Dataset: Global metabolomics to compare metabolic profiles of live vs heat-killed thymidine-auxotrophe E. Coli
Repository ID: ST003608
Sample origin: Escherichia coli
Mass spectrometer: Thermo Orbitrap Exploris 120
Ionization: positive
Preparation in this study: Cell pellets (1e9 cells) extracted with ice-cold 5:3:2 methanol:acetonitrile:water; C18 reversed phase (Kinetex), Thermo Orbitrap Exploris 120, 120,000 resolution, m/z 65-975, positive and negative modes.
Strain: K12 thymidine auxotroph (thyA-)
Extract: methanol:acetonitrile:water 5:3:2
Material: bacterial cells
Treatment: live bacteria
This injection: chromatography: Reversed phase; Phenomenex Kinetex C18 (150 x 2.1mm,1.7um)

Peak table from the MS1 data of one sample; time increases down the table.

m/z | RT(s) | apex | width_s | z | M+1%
194.982 | 254 | 4.4e4 | 6 | - | -
464.722 | 254 | 3.9e4 | 2 | - | -
120.526 | 254 | 3.8e4 | 2 | - | -
121.966 | 254 | 3.7e4 | 4 | - | -
289.927 | 254 | 3.4e4 | 3 | - | -
101.011 | 254 | 7.6e4 | 3 | - | -
173.978 | 254 | 3.8e4 | 5 | - | -
125.536 | 254 | 3.8e4 | 6 | - | -
81.521 | 255 | 8.2e5 | 4 | - | -
182.990 | 255 | 1.4e5 | 7 | - | -
89.011 | 255 | 1.1e5 | 5 | - | -
157.989 | 255 | 4.6e4 | 5 | - | -
68.993 | 255 | 8.4e5 | 2 | - | -
74.531 | 255 | 4.5e4 | 6 | - | -
448.291 | 255 | 4.4e4 | 2 | - | -
135.970 | 255 | 4.0e4 | 15 | - | -
100.014 | 255 | 1.8e5 | 9 | - | -
87.505 | 255 | 4.3e4 | 5 | - | -
172.996 | 255 | 4.2e4 | 1 | - | -
187.126 | 255 | 3.7e4 | 19 | - | -
326.937 | 255 | 3.4e4 | 12 | - | -
120.037 | 255 | 8.7e4 | 1 | - | -
211.941 | 255 | 7.4e4 | 25 | - | -
417.847 | 255 | 3.9e4 | 2 | - | -
126.956 | 255 | 3.4e4 | 1 | - | -
90.507 | 256 | 7.7e5 | 4 | - | -
91.028 | 256 | 1.2e5 | 4 | - | -
89.002 | 256 | 6.8e4 | 1 | - | -
182.980 | 256 | 5.8e4 | 3 | - | -
108.015 | 256 | 4.3e4 | 3 | - | -
135.945 | 256 | 3.9e4 | 6 | - | -
67.996 | 256 | 6.7e4 | 6 | - | -
113.071 | 256 | 4.3e4 | 9 | - | -
184.986 | 256 | 6.4e5 | 2 | - | -
141.114 | 256 | 5.7e5 | 17 | - | -
167.013 | 256 | 2.4e5 | 15 | - | -
97.969 | 256 | 7.0e4 | 5 | - | -
211.438 | 256 | 4.4e4 | 8 | - | -
101.012 | 257 | 6.8e4 | 6 | - | -
119.536 | 257 | 8.5e5 | 4 | - | -
161.970 | 257 | 7.6e4 | 7 | - | -
94.547 | 257 | 6.2e4 | 2 | - | -
174.128 | 257 | 5.5e4 | 5 | - | -
191.024 | 257 | 3.6e4 | 4 | - | -
271.227 | 257 | 3.6e4 | 2 | - | -
149.988 | 257 | 3.6e4 | 11 | - | -
151.937 | 257 | 3.4e4 | 2 | - | -
100.510 | 257 | 1.0e6 | 2 | - | -
70.013 | 257 | 1.6e5 | 9 | - | -
128.019 | 257 | 3.6e4 | 6 | - | -
83.039 | 257 | 3.3e4 | 4 | - | -
120.026 | 257 | 7.6e4 | 4 | - | -
253.216 | 257 | 4.3e4 | 18 | - | -
104.031 | 257 | 4.1e4 | 2 | - | -
256.235 | 258 | 4.2e4 | 8 | - | -
160.181 | 258 | 3.9e4 | 9 | - | -
165.994 | 258 | 3.9e4 | 5 | - | -
154.986 | 258 | 3.6e4 | 4 | - | -
125.096 | 258 | 3.5e4 | 3 | - | -
118.528 | 258 | 1.2e6 | 4 | - | -
133.975 | 258 | 7.0e4 | 6 | - | -
167.982 | 258 | 4.3e4 | 8 | - | -
102.533 | 258 | 3.5e4 | 2 | - | -
255.939 | 258 | 3.4e4 | 2 | - | -
173.978 | 258 | 3.3e4 | 3 | - | -
100.014 | 258 | 1.8e5 | 6 | - | -
120.037 | 258 | 1.1e5 | 2 | - | -
141.983 | 258 | 6.7e4 | 9 | - | -
69.495 | 258 | 5.5e4 | 3 | - | -
408.787 | 258 | 3.7e4 | 2 | - | -
120.089 | 258 | 3.6e4 | 2 | - | -
373.887 | 258 | 3.5e4 | 6 | - | -
186.956 | 258 | 1.2e6 | 2 | - | -
193.930 | 258 | 1.6e5 | 24 | - | -
281.876 | 258 | 4.1e4 | 12 | - | -
417.847 | 258 | 3.6e4 | 2 | - | -
120.526 | 259 | 5.8e4 | 2 | - | -
182.990 | 259 | 5.4e4 | 4 | - | -
156.991 | 259 | 2.7e5 | 9 | - | -
112.528 | 259 | 2.1e5 | 20 | - | -
172.996 | 259 | 4.7e4 | 4 | - | -
264.873 | 259 | 4.2e4 | 6 | - | -
141.114 | 259 | 6.1e5 | 3 | - | -
184.986 | 259 | 6.1e5 | 7 | - | -
119.528 | 259 | 9.4e4 | 7 | - | -
185.985 | 259 | 6.3e4 | 4 | - | -
336.803 | 259 | 5.0e4 | 9 | - | -
330.916 | 259 | 4.0e4 | 6 | - | -
138.495 | 259 | 3.4e4 | 2 | - | -
116.071 | 259 | 3.3e4 | 2 | - | -
81.521 | 260 | 7.8e5 | 2 | - | -
163.133 | 260 | 4.7e4 | 11 | - | -
91.543 | 260 | 3.8e4 | 2 | - | -
104.031 | 260 | 3.5e4 | 3 | - | -
143.963 | 260 | 3.4e4 | 5 | - | -
181.996 | 260 | 1.1e5 | 9 | - | -
182.980 | 260 | 4.7e4 | 3 | - | -
354.769 | 260 | 3.3e4 | 5 | - | -
167.107 | 260 | 3.3e4 | 6 | - | -
142.967 | 261 | 4.1e4 | 18 | - | -
